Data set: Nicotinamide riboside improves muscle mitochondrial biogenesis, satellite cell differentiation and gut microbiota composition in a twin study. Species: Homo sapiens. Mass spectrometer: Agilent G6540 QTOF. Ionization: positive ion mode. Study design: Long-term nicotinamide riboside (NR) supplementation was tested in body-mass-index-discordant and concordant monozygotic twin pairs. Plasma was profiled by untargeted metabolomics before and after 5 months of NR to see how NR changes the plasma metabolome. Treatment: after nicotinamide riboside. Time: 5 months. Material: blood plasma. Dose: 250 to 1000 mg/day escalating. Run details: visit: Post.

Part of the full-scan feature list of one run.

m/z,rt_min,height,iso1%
552.402,1.30,4.1e3,31
496.341,1.31,9.2e5,26
991.674,1.31,5.3e4,53
332.244,1.31,2.8e4,22
184.074,1.31,1.8e4,7
518.323,1.31,1.3e4,35
572.369,1.31,6.0e3,35
534.296,1.31,3.7e3,31
478.330,1.31,3.3e3,29
1063.674,1.32,1.6e4,55
550.387,1.32,1.1e4,32
564.439,1.32,2.9e3,29
568.341,1.33,1.9e5,30
1039.674,1.33,9.8e3,56
538.387,1.33,4.8e3,-
1111.674,1.33,3.7e3,76
271.242,1.33,3.6e3,-
1019.703,1.34,7.4e3,53
1091.701,1.34,6.2e3,52
1087.672,1.34,4.2e3,63
272.186,1.34,3.0e3,-
566.323,1.34,2.8e3,30
536.371,1.34,2.8e3,29
544.341,1.35,3.0e5,27
494.323,1.35,1.5e4,43
482.324,1.35,6.6e3,23
158.104,1.35,4.3e3,-
1089.686,1.35,3.5e3,75
546.355,1.36,1.2e5,26
1067.701,1.36,1.8e4,54
86.071,1.36,1.1e4,-
59.060,1.36,5.2e3,-
114.066,1.37,2.2e6,4
227.125,1.37,1.1e6,9
524.371,1.37,9.5e5,28
1047.732,1.37,3.2e4,51
172.120,1.37,2.7e3,-
289.047,1.38,1.3e4,12
86.096,1.38,7.4e3,-
158.154,1.38,4.5e3,12
522.356,1.39,1.4e6,27
1045.719,1.39,5.4e4,53
1065.687,1.39,1.1e4,62
504.346,1.39,2.6e3,-
542.325,1.40,7.9e4,30
1043.705,1.40,6.5e4,47
246.171,1.40,3.2e4,14
560.311,1.40,2.6e3,32
510.357,1.41,9.3e4,25
468.309,1.41,2.1e4,23
1063.672,1.41,9.7e3,53
280.155,1.41,7.6e3,23
1031.703,1.41,6.7e3,49
585.272,1.41,5.8e3,28
1041.689,1.42,8.7e4,45
1029.692,1.42,1.0e4,56
1061.657,1.42,5.4e3,65
558.296,1.42,2.6e3,25
1104.603,1.42,2.5e3,-
987.642,1.42,2.5e3,58
520.341,1.43,2.4e6,27
1039.675,1.43,1.4e5,55
509.344,1.43,3.7e3,-
502.330,1.43,3.6e3,36
1015.676,1.44,3.8e5,53
1005.692,1.44,6.3e3,59
1037.656,1.44,5.8e3,65
1535.003,1.44,3.2e3,79
508.373,1.45,2.2e4,30
1511.006,1.45,5.7e3,81
125.000,1.45,4.7e3,-
1003.699,1.45,4.6e3,59
166.063,1.45,2.3e3,-
496.341,1.46,5.9e6,26
991.676,1.46,7.5e5,52
184.074,1.46,2.0e4,7
1487.005,1.46,1.0e4,76
478.330,1.46,9.5e3,24
554.394,1.46,2.4e3,45
258.111,1.46,2.4e3,13
518.324,1.47,6.2e4,28
1013.657,1.47,1.6e4,56
534.296,1.47,6.5e3,30
142.086,1.47,5.8e3,10
989.660,1.48,3.6e4,49
494.326,1.49,2.7e5,25
208.134,1.49,2.8e3,-
987.642,1.49,2.5e3,44
202.180,1.50,9.4e3,12
508.341,1.50,7.9e3,31
977.662,1.50,7.3e3,55
516.307,1.50,3.3e3,23
482.326,1.51,9.4e4,22
482.358,1.52,6.2e4,24
492.309,1.52,2.5e3,-
338.342,1.53,5.4e3,-
319.165,1.53,5.0e3,18
137.046,1.54,8.3e4,8
250.106,1.54,4.5e3,-
159.028,1.55,2.3e3,-
963.641,1.56,2.9e3,62
468.309,1.57,1.8e5,23
247.144,1.57,1.6e4,15
490.290,1.57,5.0e3,33
482.405,1.59,4.2e3,-
244.155,1.59,4.2e3,-
380.337,1.59,2.2e3,-
166.073,1.63,9.0e3,13
257.150,1.63,3.9e3,-
76.076,1.64,2.0e4,4
151.144,1.64,1.5e4,10
258.110,1.64,3.3e3,-
112.051,1.64,2.5e3,-
304.212,1.68,2.5e4,21
143.118,1.70,3.5e3,9
146.980,1.71,4.3e3,-
232.155,1.72,6.7e4,13
181.053,1.72,4.6e3,-
526.293,1.74,5.1e3,31
284.295,1.75,2.8e3,-
502.294,1.77,4.5e3,30
540.367,1.79,2.3e3,-
480.309,1.82,2.6e3,-
512.335,1.82,2.5e3,35
134.118,1.84,2.3e3,-
310.311,1.85,3.9e3,-
312.132,1.86,3.1e3,-
228.196,1.86,2.6e3,-
478.293,1.88,5.1e3,30
243.135,1.89,2.7e3,-
271.093,1.90,8.0e3,16
240.102,1.93,6.5e3,19
663.454,1.97,2.4e3,-
526.294,1.98,3.5e4,28
548.275,1.98,8.1e3,27
502.293,2.02,2.5e4,26
524.275,2.02,6.7e3,25
352.166,2.02,2.2e3,-
243.134,2.03,2.6e3,17
151.096,2.03,2.4e3,14
512.335,2.04,1.9e4,27
504.306,2.05,5.0e3,27
534.316,2.05,2.2e3,27
482.324,2.06,8.1e3,23
526.431,2.07,3.1e3,-
144.982,2.08,8.9e3,-
480.309,2.09,1.2e4,26
265.119,2.10,7.1e4,14
287.101,2.10,2.6e4,17
309.156,2.10,1.1e4,20
303.075,2.10,4.0e3,18
551.212,2.10,2.9e3,-
130.050,2.10,2.4e3,-
298.115,2.15,2.3e3,18
478.293,2.16,2.8e4,26
500.275,2.16,9.2e3,26
118.086,2.20,4.9e3,-
476.276,2.20,4.4e3,26
454.293,2.21,1.2e4,20
130.061,2.23,2.7e3,-
160.134,2.25,1.5e5,9
218.139,2.26,7.1e4,11
200.140,2.26,2.5e3,-
137.071,2.40,3.0e4,7
103.955,2.51,2.9e3,-
276.182,2.57,3.7e3,-
64.015,2.60,2.4e3,-
468.390,2.68,2.4e3,-
627.534,2.85,3.9e3,46
909.547,2.85,2.4e3,43
194.118,2.96,2.6e3,-
121.051,3.01,8.7e3,13
84.911,3.13,4.2e3,-
204.124,3.22,1.2e6,9
145.050,3.22,3.7e3,-
85.029,3.22,2.9e3,-
144.102,3.24,2.4e3,-
242.079,3.29,4.6e3,-
542.729,3.30,6.4e3,-
794.611,3.30,3.8e3,-
878.573,3.30,3.6e3,30
626.690,3.30,3.6e3,-
544.727,3.30,3.5e3,-
962.534,3.30,2.6e3,42
712.649,3.30,2.5e3,-
964.531,3.31,3.3e3,-
710.651,3.31,3.2e3,-
81.988,3.32,4.4e3,-
458.768,3.33,4.8e3,-
1132.453,3.33,2.5e3,39
796.609,3.33,2.5e3,-
1046.494,3.33,2.4e3,44
122.924,3.34,4.7e4,2
206.886,3.34,1.6e4,2
374.807,3.34,2.5e3,-
460.767,3.34,2.4e3,-
415.281,3.34,2.3e3,33
290.847,3.36,1.8e4,5
79.990,3.37,4.3e4,-
376.298,3.43,2.4e3,-
1008.074,3.43,2.2e3,-
112.896,3.44,2.2e4,-
114.893,3.44,1.0e4,-
260.761,3.44,3.6e3,-
336.691,3.44,3.2e3,-
186.828,3.44,3.0e3,-
338.688,3.45,2.3e3,-
338.342,3.54,3.9e4,23
173.092,3.55,5.3e3,-
922.010,3.55,2.7e3,23
262.758,3.56,3.0e3,-
158.068,3.59,2.5e3,-
146.117,3.60,2.8e4,10
468.389,3.60,2.3e3,-
382.379,3.64,6.2e3,-
79.990,3.71,3.1e3,-
438.379,3.75,4.3e3,-
262.166,3.79,4.7e3,14
310.310,3.79,3.0e3,-
124.087,3.80,2.4e3,-
144.102,3.86,1.4e5,7
482.405,3.87,4.2e3,-
175.108,3.87,2.7e3,18
394.353,3.88,4.0e3,-
130.159,3.88,3.2e3,-
570.457,3.93,2.8e3,-
512.415,3.93,2.2e3,-
284.295,3.95,2.3e3,-
526.431,3.97,3.0e3,-
178.087,4.01,3.3e3,-
198.128,4.01,3.1e3,-
58.065,4.06,4.4e3,-
125.107,4.06,2.4e3,-
118.086,4.07,9.8e5,5
235.165,4.07,6.0e3,15
162.124,4.07,5.9e3,10
59.073,4.07,5.6e3,-
176.140,4.07,4.9e3,9
156.042,4.07,4.4e3,-
130.086,4.21,4.7e4,8
84.080,4.21,2.4e3,-
166.086,4.23,3.8e5,9
120.080,4.23,5.6e4,10
131.049,4.23,2.8e3,-
132.102,4.31,4.5e5,7
86.096,4.31,7.9e4,5
186.113,4.31,8.1e3,17
202.119,4.33,3.5e3,9
188.071,4.34,1.0e5,12
243.053,4.34,1.3e4,12
159.092,4.34,8.0e3,13
146.060,4.34,7.1e3,10
144.081,4.34,3.7e3,-
409.187,4.34,3.6e3,-
132.081,4.34,3.3e3,-
227.079,4.34,2.4e3,-
205.098,4.35,3.6e5,13
143.073,4.35,3.1e3,-
118.065,4.35,2.6e3,-
249.062,4.35,2.4e3,-
130.065,4.35,2.3e3,-
209.092,4.36,1.2e4,19
192.066,4.36,2.2e3,-
176.128,4.37,3.1e3,-
151.096,4.38,2.6e3,-
130.086,4.42,6.2e3,-
144.102,4.43,6.2e3,13
146.980,4.44,2.9e3,-
229.155,4.46,1.8e4,15
148.097,4.50,8.8e3,10
248.149,4.53,6.7e3,11
132.102,4.54,3.0e5,7
86.096,4.54,6.0e4,5
138.055,4.54,2.5e4,8
644.399,4.55,2.3e3,42
121.051,4.59,7.9e3,11
144.982,4.65,6.3e3,8
194.118,4.65,3.7e3,-
122.081,4.66,2.7e3,-
195.123,4.67,2.8e3,-
906.822,4.70,4.7e3,-
105.042,4.71,5.0e3,-
282.120,4.71,3.0e3,-
132.003,4.71,2.3e3,-
226.951,4.72,9.0e4,4
90.976,4.72,7.7e4,1
158.964,4.72,3.4e4,-
362.925,4.72,1.6e4,8
294.938,4.72,1.2e4,6
498.899,4.72,1.1e4,7
838.835,4.72,6.3e3,-
1110.783,4.72,4.2e3,21
430.912,4.73,1.5e4,10
634.873,4.73,7.2e3,12
702.861,4.73,6.9e3,14
770.848,4.73,5.9e3,16
64.016,4.74,3.1e4,-
566.886,4.74,8.3e3,11
1178.770,4.77,3.6e3,-
1042.795,4.78,4.2e3,-
1314.744,4.78,3.1e3,32
1382.728,4.78,2.9e3,27
1586.691,4.78,2.5e3,-
974.809,4.79,4.7e3,-
1246.758,4.79,3.3e3,27
1450.717,4.79,2.3e3,33
1518.705,4.79,2.2e3,33
161.129,4.85,2.1e4,8
150.058,4.88,1.5e4,5
394.350,4.90,2.2e3,-
144.982,4.94,4.8e3,-
394.352,4.94,2.2e3,-
203.140,4.96,4.3e3,19
146.980,4.97,2.9e3,-
482.404,5.04,2.3e3,-
213.000,5.05,6.0e3,-
403.008,5.05,4.6e3,-
593.019,5.05,2.6e3,-
783.027,5.05,2.4e3,-
280.988,5.05,2.3e3,-
438.378,5.07,2.8e3,-
180.049,5.11,2.2e3,-
118.086,5.12,1.5e5,6
72.081,5.12,3.6e4,5
148.096,5.12,2.4e3,-
162.113,5.14,3.0e6,7
116.071,5.14,3.9e5,6
70.065,5.14,3.6e4,4
184.094,5.14,9.7e3,17
160.034,5.14,7.9e3,-
138.053,5.14,5.7e3,6
323.218,5.14,3.3e3,-
146.082,5.18,8.2e3,-
130.086,5.22,3.2e3,-
229.155,5.23,1.0e4,12
198.127,5.25,2.4e3,-
182.081,5.33,9.8e4,11
204.062,5.33,3.4e4,10
165.054,5.33,1.0e4,9
136.075,5.33,8.5e3,10
220.037,5.33,7.1e3,-
226.045,5.33,4.2e3,-
430.160,5.33,3.3e3,21
383.116,5.41,7.7e4,15
198.097,5.41,6.5e3,-
205.058,5.41,3.2e3,-
122.081,5.45,7.6e4,-
173.092,5.48,3.0e3,-
123.085,5.50,3.9e3,-
219.027,5.51,1.7e4,-
203.053,5.52,2.5e5,7
360.323,5.52,7.8e3,-
385.121,5.52,2.8e3,-
413.085,5.52,2.3e3,-
141.066,5.53,9.4e3,7
173.129,5.56,4.1e3,-
194.118,5.57,5.2e3,-
143.082,5.58,3.4e3,-
169.986,5.59,4.8e3,-
148.003,5.59,2.3e3,-
126.022,5.60,5.4e3,-
420.014,5.60,2.3e3,-
104.071,5.61,6.1e3,-
224.128,5.67,1.0e4,17
162.113,5.67,8.5e3,6
226.951,5.67,3.7e3,-
122.081,5.71,1.2e5,5
104.070,5.71,8.1e3,-
195.123,5.74,4.1e3,-
132.077,5.78,5.6e5,5
263.147,5.78,4.4e4,9
154.059,5.78,1.0e4,-
151.096,5.82,3.0e3,-
122.081,5.84,8.1e4,5
90.055,5.84,5.8e4,3
104.070,5.84,6.6e3,-
217.130,5.86,7.2e3,-
189.123,5.86,6.1e3,-
129.066,5.90,5.1e4,6
83.060,5.90,2.3e3,-
118.061,5.91,2.0e4,-
120.065,5.98,6.1e4,-
74.059,5.98,8.2e3,-
102.055,5.98,4.4e3,-
56.049,5.98,2.2e3,-
175.108,6.02,5.5e3,-
134.081,6.08,2.7e3,-
76.039,6.11,1.1e4,-
269.124,6.17,3.0e3,-
166.053,6.26,2.6e3,-
191.041,6.30,3.4e3,-
365.106,6.30,2.3e3,19
147.077,6.31,5.9e5,5
130.050,6.31,1.4e5,6
169.059,6.31,2.3e4,6
185.033,6.31,5.0e3,-
101.071,6.31,4.0e3,-
410.050,6.31,2.6e3,23
191.114,6.31,2.6e3,-
478.038,6.31,2.4e3,35
